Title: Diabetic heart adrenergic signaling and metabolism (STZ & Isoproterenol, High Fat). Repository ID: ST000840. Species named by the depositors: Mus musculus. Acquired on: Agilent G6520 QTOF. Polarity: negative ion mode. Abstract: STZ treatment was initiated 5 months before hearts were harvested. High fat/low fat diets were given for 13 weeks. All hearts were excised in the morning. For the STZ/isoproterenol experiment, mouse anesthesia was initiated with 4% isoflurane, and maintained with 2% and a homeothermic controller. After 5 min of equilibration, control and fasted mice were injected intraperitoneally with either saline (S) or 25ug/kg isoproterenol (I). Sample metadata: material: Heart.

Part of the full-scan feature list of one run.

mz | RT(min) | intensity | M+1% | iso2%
389.308 | 3.47 | 8.5e2 | - | -
248.046 | 3.49 | 1.3e3 | - | -
845.610 | 3.49 | 8.8e2 | - | -
280.985 | 3.49 | 8.1e2 | - | -
430.141 | 3.49 | 8.0e2 | - | -
210.072 | 3.50 | 1.0e3 | - | -
288.995 | 3.52 | 8.4e2 | - | -
828.648 | 3.52 | 6.8e2 | - | -
290.992 | 3.52 | 6.3e2 | - | -
275.170 | 3.54 | 8.9e2 | - | -
275.167 | 3.55 | 1.5e3 | - | -
256.239 | 3.55 | 8.5e2 | - | -
349.022 | 3.55 | 8.3e2 | - | -
257.926 | 3.55 | 8.1e2 | - | -
230.988 | 3.55 | 7.6e2 | - | -
177.044 | 3.55 | 7.6e2 | - | -
329.290 | 3.55 | 7.1e2 | - | -
171.137 | 3.57 | 6.3e2 | - | -
232.925 | 3.59 | 1.4e3 | - | -
176.984 | 3.59 | 5.9e2 | - | -
233.045 | 3.62 | 7.3e2 | - | -
284.268 | 3.65 | 7.5e2 | - | -
193.059 | 3.65 | 6.6e2 | - | -
289.062 | 3.67 | 1.3e3 | - | -
208.934 | 3.67 | 7.1e2 | - | -
272.881 | 3.72 | 6.1e2 | - | -
330.922 | 3.74 | 8.3e2 | - | -
288.991 | 3.74 | 6.8e2 | - | -
257.927 | 3.75 | 6.1e2 | - | -
208.936 | 3.77 | 8.2e2 | - | -
193.055 | 3.82 | 7.5e2 | - | -
828.989 | 3.82 | 6.1e2 | - | -
235.066 | 3.83 | 8.1e2 | - | -
176.896 | 3.85 | 7.4e2 | - | -
691.976 | 3.85 | 7.2e2 | - | -
180.991 | 3.87 | 7.2e2 | - | -
199.805 | 3.87 | 6.4e2 | - | -
208.070 | 3.88 | 9.8e2 | - | -
325.030 | 3.88 | 8.6e2 | - | -
275.108 | 3.90 | 1.3e3 | - | -
